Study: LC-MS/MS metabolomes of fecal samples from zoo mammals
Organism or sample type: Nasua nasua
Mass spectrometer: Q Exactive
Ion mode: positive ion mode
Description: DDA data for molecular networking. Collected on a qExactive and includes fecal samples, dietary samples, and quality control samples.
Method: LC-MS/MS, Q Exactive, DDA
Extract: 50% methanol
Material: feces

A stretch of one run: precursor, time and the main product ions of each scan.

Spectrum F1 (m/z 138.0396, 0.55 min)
[<mz>56.965</mz><i>44</i>,<mz>84.081</mz><i>11</i>,<mz>84.960</mz><i>100</i>,<mz>95.060</mz><i>2</i>,<mz>97.991</mz><i>6</i>,<mz>102.970</mz><i>15</i>,<mz>109.076</mz><i>2</i>,<mz>115.024</mz><i>9</i>,<mz>128.951</mz><i>2</i>,<mz>133.034</mz><i>23</i>]

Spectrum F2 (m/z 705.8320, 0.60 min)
[<mz>80.948</mz><i>73</i>,<mz>96.922</mz><i>100</i>,<mz>98.919</mz><i>39</i>,<mz>112.896</mz><i>87</i>,<mz>114.893</mz><i>36</i>,<mz>206.894</mz><i>35</i>,<mz>208.891</mz><i>45</i>,<mz>216.923</mz><i>45</i>,<mz>256.821</mz><i>39</i>,<mz>258.817</mz><i>33</i>]

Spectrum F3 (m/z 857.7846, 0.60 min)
[<mz>80.948</mz><i>48</i>,<mz>96.922</mz><i>77</i>,<mz>98.919</mz><i>28</i>,<mz>112.896</mz><i>100</i>,<mz>114.893</mz><i>47</i>,<mz>196.865</mz><i>13</i>,<mz>198.862</mz><i>14</i>,<mz>216.923</mz><i>12</i>,<mz>254.824</mz><i>31</i>,<mz>256.820</mz><i>26</i>]

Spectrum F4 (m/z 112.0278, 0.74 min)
[<mz>56.965</mz><i>15</i>,<mz>57.034</mz><i>6</i>,<mz>74.975</mz><i>2</i>,<mz>75.010</mz><i>17</i>,<mz>75.044</mz><i>3</i>,<mz>84.015</mz><i>100</i>,<mz>90.015</mz><i>5</i>,<mz>93.020</mz><i>79</i>,<mz>99.020</mz><i>3</i>,<mz>112.028</mz><i>2</i>]

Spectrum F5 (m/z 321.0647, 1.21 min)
[<mz>72.081</mz><i>4</i>,<mz>149.012</mz><i>6</i>,<mz>154.982</mz><i>4</i>,<mz>187.107</mz><i>6</i>,<mz>199.008</mz><i>17</i>,<mz>211.007</mz><i>16</i>,<mz>228.023</mz><i>3</i>,<mz>228.968</mz><i>27</i>,<mz>229.018</mz><i>100</i>,<mz>246.979</mz><i>45</i>]

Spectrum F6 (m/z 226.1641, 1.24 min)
[<mz>86.060</mz><i>7</i>,<mz>152.987</mz><i>21</i>,<mz>164.985</mz><i>25</i>,<mz>176.978</mz><i>6</i>,<mz>184.948</mz><i>100</i>,<mz>197.012</mz><i>40</i>,<mz>197.092</mz><i>7</i>,<mz>207.055</mz><i>12</i>,<mz>209.014</mz><i>7</i>,<mz>223.076</mz><i>12</i>]

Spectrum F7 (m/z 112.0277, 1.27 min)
[<mz>56.965</mz><i>16</i>,<mz>57.034</mz><i>4</i>,<mz>62.002</mz><i>1</i>,<mz>66.005</mz><i>2</i>,<mz>75.010</mz><i>18</i>,<mz>75.044</mz><i>2</i>,<mz>84.015</mz><i>100</i>,<mz>90.015</mz><i>7</i>,<mz>93.020</mz><i>80</i>,<mz>99.020</mz><i>3</i>]

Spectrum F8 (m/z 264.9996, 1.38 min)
[<mz>135.023</mz><i>4</i>,<mz>164.984</mz><i>100</i>,<mz>191.049</mz><i>5</i>,<mz>209.060</mz><i>16</i>,<mz>219.054</mz><i>5</i>,<mz>235.075</mz><i>9</i>,<mz>237.064</mz><i>6</i>,<mz>246.990</mz><i>5</i>,<mz>247.075</mz><i>12</i>,<mz>265.001</mz><i>3</i>]

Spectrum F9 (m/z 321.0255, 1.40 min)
[<mz>72.081</mz><i>8</i>,<mz>187.107</mz><i>20</i>,<mz>199.008</mz><i>7</i>,<mz>203.000</mz><i>12</i>,<mz>211.008</mz><i>5</i>,<mz>221.010</mz><i>100</i>,<mz>221.087</mz><i>14</i>,<mz>228.967</mz><i>7</i>,<mz>229.018</mz><i>35</i>,<mz>246.979</mz><i>14</i>]

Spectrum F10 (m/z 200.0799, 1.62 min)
[<mz>74.097</mz><i>5</i>,<mz>110.030</mz><i>5</i>,<mz>119.036</mz><i>100</i>,<mz>128.041</mz><i>23</i>,<mz>128.951</mz><i>7</i>,<mz>147.049</mz><i>5</i>,<mz>156.054</mz><i>6</i>,<mz>163.062</mz><i>23</i>,<mz>184.067</mz><i>5</i>,<mz>200.080</mz><i>37</i>]

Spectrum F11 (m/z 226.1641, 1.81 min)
[<mz>116.921</mz><i>6</i>,<mz>184.950</mz><i>6</i>,<mz>209.092</mz><i>8</i>,<mz>209.128</mz><i>100</i>,<mz>223.075</mz><i>60</i>]

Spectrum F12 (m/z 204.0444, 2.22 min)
[<mz>81.001</mz><i>4</i>,<mz>86.096</mz><i>4</i>,<mz>121.958</mz><i>4</i>,<mz>133.007</mz><i>5</i>,<mz>144.102</mz><i>4</i>,<mz>145.008</mz><i>34</i>,<mz>151.018</mz><i>8</i>,<mz>158.117</mz><i>7</i>,<mz>163.018</mz><i>100</i>,<mz>181.029</mz><i>46</i>]

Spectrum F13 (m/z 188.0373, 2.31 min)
[<mz>90.948</mz><i>5</i>,<mz>113.060</mz><i>13</i>,<mz>113.964</mz><i>18</i>,<mz>116.963</mz><i>14</i>,<mz>131.974</mz><i>7</i>,<mz>134.974</mz><i>11</i>,<mz>146.974</mz><i>11</i>,<mz>164.984</mz><i>100</i>,<mz>169.990</mz><i>4</i>,<mz>188.037</mz><i>100</i>]

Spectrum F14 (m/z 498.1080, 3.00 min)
[<mz>70.065</mz><i>11</i>,<mz>72.081</mz><i>4</i>,<mz>86.096</mz><i>5</i>,<mz>116.070</mz><i>5</i>,<mz>126.022</mz><i>8</i>,<mz>197.081</mz><i>100</i>,<mz>234.079</mz><i>14</i>,<mz>275.128</mz><i>4</i>,<mz>277.037</mz><i>31</i>,<mz>293.138</mz><i>3</i>]

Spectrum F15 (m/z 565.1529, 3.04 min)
[<mz>295.060</mz><i>42</i>,<mz>307.060</mz><i>28</i>,<mz>325.070</mz><i>55</i>,<mz>337.070</mz><i>39</i>,<mz>349.070</mz><i>60</i>,<mz>379.081</mz><i>100</i>,<mz>391.081</mz><i>93</i>,<mz>409.091</mz><i>81</i>,<mz>427.102</mz><i>31</i>,<mz>433.091</mz><i>39</i>]

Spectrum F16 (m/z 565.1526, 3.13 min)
[<mz>295.060</mz><i>39</i>,<mz>325.070</mz><i>64</i>,<mz>337.070</mz><i>32</i>,<mz>349.070</mz><i>74</i>,<mz>379.081</mz><i>100</i>,<mz>391.080</mz><i>96</i>,<mz>409.091</mz><i>85</i>,<mz>427.102</mz><i>48</i>,<mz>433.091</mz><i>41</i>,<mz>481.111</mz><i>29</i>]

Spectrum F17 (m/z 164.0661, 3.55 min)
[<mz>82.014</mz><i>19</i>,<mz>100.024</mz><i>100</i>,<mz>105.034</mz><i>8</i>,<mz>115.087</mz><i>22</i>,<mz>118.035</mz><i>31</i>,<mz>121.958</mz><i>10</i>,<mz>123.040</mz><i>12</i>,<mz>123.955</mz><i>9</i>,<mz>141.051</mz><i>5</i>,<mz>149.012</mz><i>11</i>]

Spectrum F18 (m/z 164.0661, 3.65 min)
[<mz>82.014</mz><i>19</i>,<mz>100.024</mz><i>100</i>,<mz>105.033</mz><i>8</i>,<mz>115.087</mz><i>23</i>,<mz>118.035</mz><i>34</i>,<mz>121.958</mz><i>11</i>,<mz>123.040</mz><i>12</i>,<mz>123.955</mz><i>6</i>,<mz>141.051</mz><i>5</i>,<mz>149.012</mz><i>13</i>]

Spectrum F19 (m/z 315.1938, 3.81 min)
[<mz>93.070</mz><i>4</i>,<mz>114.055</mz><i>4</i>,<mz>119.086</mz><i>4</i>,<mz>145.101</mz><i>51</i>,<mz>149.096</mz><i>18</i>,<mz>182.118</mz><i>6</i>,<mz>209.132</mz><i>4</i>,<mz>251.179</mz><i>10</i>,<mz>269.190</mz><i>4</i>,<mz>315.197</mz><i>100</i>]

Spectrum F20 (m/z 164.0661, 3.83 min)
[<mz>82.014</mz><i>21</i>,<mz>100.024</mz><i>100</i>,<mz>105.033</mz><i>8</i>,<mz>115.086</mz><i>18</i>,<mz>118.035</mz><i>34</i>,<mz>121.958</mz><i>11</i>,<mz>123.040</mz><i>11</i>,<mz>123.955</mz><i>7</i>,<mz>141.051</mz><i>5</i>,<mz>149.012</mz><i>9</i>]

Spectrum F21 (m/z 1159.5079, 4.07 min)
[<mz>126.022</mz><i>10</i>,<mz>208.063</mz><i>5</i>,<mz>215.179</mz><i>5</i>,<mz>229.159</mz><i>3</i>,<mz>229.195</mz><i>3</i>,<mz>321.257</mz><i>8</i>,<mz>328.157</mz><i>4</i>,<mz>339.268</mz><i>23</i>,<mz>354.172</mz><i>4</i>,<mz>464.282</mz><i>100</i>]

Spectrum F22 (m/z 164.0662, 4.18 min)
[<mz>82.014</mz><i>20</i>,<mz>100.024</mz><i>100</i>,<mz>105.033</mz><i>7</i>,<mz>115.087</mz><i>23</i>,<mz>118.035</mz><i>32</i>,<mz>121.958</mz><i>9</i>,<mz>123.040</mz><i>13</i>,<mz>123.955</mz><i>6</i>,<mz>141.051</mz><i>5</i>,<mz>149.012</mz><i>12</i>]

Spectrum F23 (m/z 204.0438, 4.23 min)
[<mz>121.958</mz><i>21</i>,<mz>133.007</mz><i>5</i>,<mz>139.969</mz><i>4</i>,<mz>139.982</mz><i>5</i>,<mz>145.008</mz><i>31</i>,<mz>151.018</mz><i>9</i>,<mz>163.018</mz><i>100</i>,<mz>181.029</mz><i>46</i>,<mz>186.034</mz><i>3</i>,<mz>204.045</mz><i>3</i>]

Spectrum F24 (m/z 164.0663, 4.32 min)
[<mz>82.014</mz><i>19</i>,<mz>100.024</mz><i>100</i>,<mz>105.033</mz><i>6</i>,<mz>115.087</mz><i>11</i>,<mz>118.035</mz><i>33</i>,<mz>121.958</mz><i>9</i>,<mz>123.040</mz><i>13</i>,<mz>123.955</mz><i>5</i>,<mz>141.051</mz><i>5</i>,<mz>149.012</mz><i>6</i>]

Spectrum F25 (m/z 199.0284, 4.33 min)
[<mz>74.096</mz><i>12</i>,<mz>97.008</mz><i>10</i>,<mz>106.992</mz><i>50</i>,<mz>115.964</mz><i>12</i>,<mz>125.002</mz><i>100</i>,<mz>128.951</mz><i>4</i>,<mz>130.008</mz><i>5</i>,<mz>148.018</mz><i>6</i>,<mz>158.003</mz><i>80</i>,<mz>176.013</mz><i>32</i>]

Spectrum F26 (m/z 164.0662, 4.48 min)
[<mz>82.014</mz><i>19</i>,<mz>100.024</mz><i>100</i>,<mz>105.033</mz><i>7</i>,<mz>115.087</mz><i>16</i>,<mz>118.035</mz><i>33</i>,<mz>121.958</mz><i>8</i>,<mz>123.040</mz><i>13</i>,<mz>123.955</mz><i>5</i>,<mz>141.051</mz><i>5</i>,<mz>149.012</mz><i>9</i>]

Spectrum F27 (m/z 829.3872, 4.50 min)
[<mz>120.081</mz><i>11</i>,<mz>137.071</mz><i>5</i>,<mz>146.060</mz><i>12</i>,<mz>222.160</mz><i>4</i>,<mz>250.155</mz><i>100</i>,<mz>282.112</mz><i>2</i>,<mz>310.192</mz><i>11</i>,<mz>312.207</mz><i>2</i>,<mz>338.186</mz><i>9</i>,<mz>363.089</mz><i>2</i>]

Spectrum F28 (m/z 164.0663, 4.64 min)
[<mz>82.014</mz><i>19</i>,<mz>100.024</mz><i>100</i>,<mz>105.034</mz><i>6</i>,<mz>115.087</mz><i>15</i>,<mz>118.035</mz><i>35</i>,<mz>121.958</mz><i>7</i>,<mz>123.040</mz><i>13</i>,<mz>123.955</mz><i>5</i>,<mz>141.051</mz><i>6</i>,<mz>149.012</mz><i>7</i>]

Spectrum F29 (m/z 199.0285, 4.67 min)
[<mz>74.096</mz><i>10</i>,<mz>97.007</mz><i>10</i>,<mz>106.992</mz><i>48</i>,<mz>115.964</mz><i>16</i>,<mz>125.002</mz><i>100</i>,<mz>130.008</mz><i>5</i>,<mz>133.974</mz><i>5</i>,<mz>148.018</mz><i>8</i>,<mz>158.003</mz><i>81</i>,<mz>176.013</mz><i>35</i>]

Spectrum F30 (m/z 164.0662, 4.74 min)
[<mz>82.014</mz><i>20</i>,<mz>100.024</mz><i>100</i>,<mz>105.033</mz><i>6</i>,<mz>115.087</mz><i>15</i>,<mz>118.035</mz><i>35</i>,<mz>121.958</mz><i>9</i>,<mz>123.040</mz><i>14</i>,<mz>123.955</mz><i>5</i>,<mz>141.051</mz><i>5</i>,<mz>149.012</mz><i>7</i>]

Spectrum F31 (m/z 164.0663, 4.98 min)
[<mz>82.014</mz><i>18</i>,<mz>100.024</mz><i>100</i>,<mz>105.033</mz><i>6</i>,<mz>115.087</mz><i>17</i>,<mz>118.035</mz><i>32</i>,<mz>121.958</mz><i>8</i>,<mz>123.040</mz><i>14</i>,<mz>123.955</mz><i>4</i>,<mz>141.051</mz><i>5</i>,<mz>149.012</mz><i>7</i>]

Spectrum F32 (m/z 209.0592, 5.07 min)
[<mz>84.960</mz><i>100</i>,<mz>102.970</mz><i>15</i>,<mz>123.023</mz><i>14</i>,<mz>125.953</mz><i>6</i>,<mz>125.986</mz><i>30</i>,<mz>135.023</mz><i>46</i>,<mz>143.997</mz><i>28</i>,<mz>153.034</mz><i>19</i>,<mz>173.039</mz><i>26</i>,<mz>209.060</mz><i>76</i>]

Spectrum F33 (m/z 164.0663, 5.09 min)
[<mz>82.014</mz><i>19</i>,<mz>100.024</mz><i>100</i>,<mz>105.033</mz><i>8</i>,<mz>115.087</mz><i>16</i>,<mz>118.035</mz><i>33</i>,<mz>121.958</mz><i>7</i>,<mz>123.040</mz><i>15</i>,<mz>123.955</mz><i>5</i>,<mz>141.051</mz><i>5</i>,<mz>149.012</mz><i>8</i>]

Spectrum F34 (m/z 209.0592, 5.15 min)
[<mz>84.960</mz><i>100</i>,<mz>102.970</mz><i>14</i>,<mz>123.023</mz><i>16</i>,<mz>125.986</mz><i>30</i>,<mz>135.023</mz><i>60</i>,<mz>143.997</mz><i>29</i>,<mz>153.034</mz><i>20</i>,<mz>161.039</mz><i>7</i>,<mz>173.039</mz><i>33</i>,<mz>209.060</mz><i>82</i>]

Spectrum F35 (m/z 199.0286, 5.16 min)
[<mz>74.096</mz><i>11</i>,<mz>97.007</mz><i>9</i>,<mz>106.992</mz><i>50</i>,<mz>115.964</mz><i>27</i>,<mz>125.002</mz><i>100</i>,<mz>128.951</mz><i>6</i>,<mz>133.975</mz><i>7</i>,<mz>148.018</mz><i>7</i>,<mz>158.003</mz><i>87</i>,<mz>176.013</mz><i>31</i>]

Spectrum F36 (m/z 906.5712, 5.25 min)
[<mz>126.022</mz><i>12</i>,<mz>208.063</mz><i>5</i>,<mz>215.179</mz><i>5</i>,<mz>229.159</mz><i>3</i>,<mz>321.257</mz><i>9</i>,<mz>328.159</mz><i>3</i>,<mz>339.268</mz><i>23</i>,<mz>354.172</mz><i>3</i>,<mz>382.203</mz><i>3</i>,<mz>464.282</mz><i>100</i>]

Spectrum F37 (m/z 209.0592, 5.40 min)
[<mz>84.960</mz><i>100</i>,<mz>102.970</mz><i>15</i>,<mz>117.960</mz><i>5</i>,<mz>123.023</mz><i>11</i>,<mz>125.986</mz><i>30</i>,<mz>135.023</mz><i>41</i>,<mz>143.997</mz><i>27</i>,<mz>153.034</mz><i>14</i>,<mz>173.039</mz><i>22</i>,<mz>209.060</mz><i>54</i>]

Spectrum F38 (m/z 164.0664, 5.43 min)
[<mz>82.014</mz><i>17</i>,<mz>100.024</mz><i>100</i>,<mz>105.033</mz><i>6</i>,<mz>115.087</mz><i>19</i>,<mz>118.035</mz><i>34</i>,<mz>121.958</mz><i>6</i>,<mz>123.040</mz><i>16</i>,<mz>123.955</mz><i>4</i>,<mz>141.051</mz><i>7</i>,<mz>149.012</mz><i>9</i>]

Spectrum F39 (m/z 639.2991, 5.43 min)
[<mz>124.076</mz><i>14</i>,<mz>301.155</mz><i>100</i>,<mz>328.141</mz><i>18</i>,<mz>329.147</mz><i>25</i>,<mz>371.162</mz><i>6</i>,<mz>401.171</mz><i>21</i>,<mz>413.172</mz><i>26</i>,<mz>429.165</mz><i>86</i>,<mz>431.179</mz><i>44</i>,<mz>516.234</mz><i>14</i>]

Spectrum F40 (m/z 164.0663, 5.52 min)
[<mz>82.014</mz><i>19</i>,<mz>100.024</mz><i>100</i>,<mz>105.033</mz><i>7</i>,<mz>115.087</mz><i>24</i>,<mz>118.035</mz><i>34</i>,<mz>121.958</mz><i>6</i>,<mz>123.040</mz><i>17</i>,<mz>131.002</mz><i>5</i>,<mz>141.051</mz><i>6</i>,<mz>149.012</mz><i>11</i>]

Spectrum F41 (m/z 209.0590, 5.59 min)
[<mz>84.960</mz><i>100</i>,<mz>102.970</mz><i>14</i>,<mz>117.959</mz><i>6</i>,<mz>123.023</mz><i>8</i>,<mz>125.986</mz><i>31</i>,<mz>135.023</mz><i>30</i>,<mz>143.997</mz><i>28</i>,<mz>153.034</mz><i>11</i>,<mz>173.039</mz><i>17</i>,<mz>209.060</mz><i>42</i>]

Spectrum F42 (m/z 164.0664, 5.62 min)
[<mz>82.014</mz><i>20</i>,<mz>100.024</mz><i>100</i>,<mz>105.033</mz><i>7</i>,<mz>115.087</mz><i>16</i>,<mz>118.035</mz><i>32</i>,<mz>121.958</mz><i>5</i>,<mz>123.040</mz><i>16</i>,<mz>123.955</mz><i>4</i>,<mz>141.051</mz><i>7</i>,<mz>149.012</mz><i>9</i>]

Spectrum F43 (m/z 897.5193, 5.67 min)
[<mz>80.948</mz><i>100</i>,<mz>431.276</mz><i>11</i>,<mz>453.258</mz><i>63</i>,<mz>489.236</mz><i>80</i>,<mz>489.315</mz><i>12</i>]

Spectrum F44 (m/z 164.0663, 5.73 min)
[<mz>82.014</mz><i>21</i>,<mz>100.024</mz><i>100</i>,<mz>105.033</mz><i>6</i>,<mz>115.087</mz><i>18</i>,<mz>118.035</mz><i>33</i>,<mz>121.958</mz><i>4</i>,<mz>123.040</mz><i>15</i>,<mz>131.002</mz><i>4</i>,<mz>141.051</mz><i>6</i>,<mz>149.012</mz><i>9</i>]

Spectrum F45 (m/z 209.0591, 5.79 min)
[<mz>84.960</mz><i>100</i>,<mz>102.970</mz><i>14</i>,<mz>117.959</mz><i>8</i>,<mz>123.023</mz><i>6</i>,<mz>125.986</mz><i>31</i>,<mz>135.023</mz><i>26</i>,<mz>143.997</mz><i>29</i>,<mz>153.034</mz><i>8</i>,<mz>173.039</mz><i>14</i>,<mz>209.060</mz><i>35</i>]

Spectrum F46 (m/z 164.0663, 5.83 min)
[<mz>82.014</mz><i>19</i>,<mz>100.024</mz><i>100</i>,<mz>105.033</mz><i>6</i>,<mz>115.087</mz><i>25</i>,<mz>118.035</mz><i>35</i>,<mz>121.958</mz><i>6</i>,<mz>123.040</mz><i>16</i>,<mz>131.001</mz><i>5</i>,<mz>141.051</mz><i>7</i>,<mz>149.012</mz><i>13</i>]

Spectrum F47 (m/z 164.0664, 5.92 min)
[<mz>82.014</mz><i>19</i>,<mz>100.024</mz><i>100</i>,<mz>105.033</mz><i>6</i>,<mz>115.087</mz><i>23</i>,<mz>118.035</mz><i>32</i>,<mz>121.958</mz><i>6</i>,<mz>123.040</mz><i>15</i>,<mz>123.955</mz><i>4</i>,<mz>141.050</mz><i>6</i>,<mz>149.012</mz><i>11</i>]

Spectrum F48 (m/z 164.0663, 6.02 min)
[<mz>82.014</mz><i>18</i>,<mz>100.024</mz><i>100</i>,<mz>105.033</mz><i>7</i>,<mz>115.087</mz><i>21</i>,<mz>118.035</mz><i>39</i>,<mz>121.957</mz><i>5</i>,<mz>123.040</mz><i>16</i>,<mz>123.955</mz><i>4</i>,<mz>141.051</mz><i>7</i>,<mz>149.012</mz><i>11</i>]

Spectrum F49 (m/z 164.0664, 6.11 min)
[<mz>82.014</mz><i>19</i>,<mz>100.024</mz><i>100</i>,<mz>105.033</mz><i>6</i>,<mz>115.087</mz><i>14</i>,<mz>118.035</mz><i>35</i>,<mz>121.958</mz><i>5</i>,<mz>123.040</mz><i>16</i>,<mz>123.955</mz><i>4</i>,<mz>141.051</mz><i>6</i>,<mz>149.012</mz><i>6</i>]

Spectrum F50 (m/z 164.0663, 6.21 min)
[<mz>82.014</mz><i>20</i>,<mz>100.024</mz><i>100</i>,<mz>105.033</mz><i>6</i>,<mz>115.087</mz><i>17</i>,<mz>118.035</mz><i>33</i>,<mz>121.958</mz><i>5</i>,<mz>123.040</mz><i>15</i>,<mz>131.001</mz><i>4</i>,<mz>141.051</mz><i>6</i>,<mz>149.012</mz><i>8</i>]

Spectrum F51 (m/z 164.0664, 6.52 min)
[<mz>82.014</mz><i>18</i>,<mz>100.024</mz><i>100</i>,<mz>105.033</mz><i>7</i>,<mz>115.087</mz><i>14</i>,<mz>118.035</mz><i>32</i>,<mz>121.958</mz><i>4</i>,<mz>123.040</mz><i>16</i>,<mz>131.001</mz><i>2</i>,<mz>141.051</mz><i>6</i>,<mz>149.012</mz><i>7</i>]

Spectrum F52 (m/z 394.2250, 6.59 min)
[<mz>217.048</mz><i>6</i>,<mz>227.095</mz><i>52</i>,<mz>243.090</mz><i>51</i>,<mz>245.106</mz><i>58</i>,<mz>257.105</mz><i>34</i>,<mz>261.101</mz><i>20</i>,<mz>275.118</mz><i>10</i>,<mz>335.185</mz><i>8</i>,<mz>353.200</mz><i>66</i>,<mz>371.211</mz><i>100</i>]

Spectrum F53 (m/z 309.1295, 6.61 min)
[<mz>80.948</mz><i>4</i>,<mz>137.069</mz><i>8</i>,<mz>202.896</mz><i>19</i>,<mz>203.896</mz><i>4</i>,<mz>220.906</mz><i>64</i>,<mz>221.906</mz><i>20</i>,<mz>238.917</mz><i>10</i>,<mz>243.922</mz><i>14</i>,<mz>244.923</mz><i>4</i>,<mz>309.131</mz><i>100</i>]

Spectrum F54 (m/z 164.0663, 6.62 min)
[<mz>82.014</mz><i>18</i>,<mz>100.024</mz><i>100</i>,<mz>105.033</mz><i>6</i>,<mz>115.087</mz><i>32</i>,<mz>118.035</mz><i>37</i>,<mz>121.958</mz><i>4</i>,<mz>123.040</mz><i>17</i>,<mz>131.002</mz><i>5</i>,<mz>141.051</mz><i>8</i>,<mz>149.012</mz><i>15</i>]

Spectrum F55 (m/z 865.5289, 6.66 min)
[<mz>80.948</mz><i>100</i>,<mz>415.280</mz><i>3</i>,<mz>437.263</mz><i>42</i>,<mz>473.240</mz><i>30</i>]

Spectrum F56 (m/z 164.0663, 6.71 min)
[<mz>82.014</mz><i>18</i>,<mz>100.024</mz><i>100</i>,<mz>105.033</mz><i>6</i>,<mz>115.087</mz><i>22</i>,<mz>118.035</mz><i>37</i>,<mz>121.958</mz><i>4</i>,<mz>123.040</mz><i>18</i>,<mz>132.049</mz><i>4</i>,<mz>141.051</mz><i>9</i>,<mz>149.012</mz><i>11</i>]

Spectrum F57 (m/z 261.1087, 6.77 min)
[<mz>56.905</mz><i>9</i>,<mz>90.977</mz><i>11</i>,<mz>113.071</mz><i>38</i>,<mz>173.024</mz><i>52</i>,<mz>196.040</mz><i>12</i>,<mz>201.071</mz><i>42</i>,<mz>231.245</mz><i>15</i>,<mz>261.106</mz><i>100</i>]

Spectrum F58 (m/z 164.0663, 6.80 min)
[<mz>82.014</mz><i>19</i>,<mz>100.024</mz><i>100</i>,<mz>105.033</mz><i>7</i>,<mz>115.087</mz><i>24</i>,<mz>118.035</mz><i>37</i>,<mz>121.958</mz><i>4</i>,<mz>123.040</mz><i>17</i>,<mz>131.002</mz><i>4</i>,<mz>141.051</mz><i>7</i>,<mz>149.012</mz><i>11</i>]

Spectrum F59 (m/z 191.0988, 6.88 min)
[<mz>105.963</mz><i>100</i>,<mz>126.972</mz><i>2</i>,<mz>128.019</mz><i>15</i>,<mz>140.951</mz><i>2</i>,<mz>141.959</mz><i>2</i>,<mz>146.030</mz><i>2</i>,<mz>149.024</mz><i>7</i>,<mz>149.931</mz><i>2</i>,<mz>149.953</mz><i>33</i>,<mz>167.963</mz><i>19</i>]

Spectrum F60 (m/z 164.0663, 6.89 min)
[<mz>82.014</mz><i>21</i>,<mz>100.024</mz><i>100</i>,<mz>105.034</mz><i>6</i>,<mz>115.087</mz><i>17</i>,<mz>118.035</mz><i>34</i>,<mz>121.958</mz><i>3</i>,<mz>123.040</mz><i>18</i>,<mz>131.002</mz><i>4</i>,<mz>141.051</mz><i>6</i>,<mz>149.012</mz><i>8</i>]
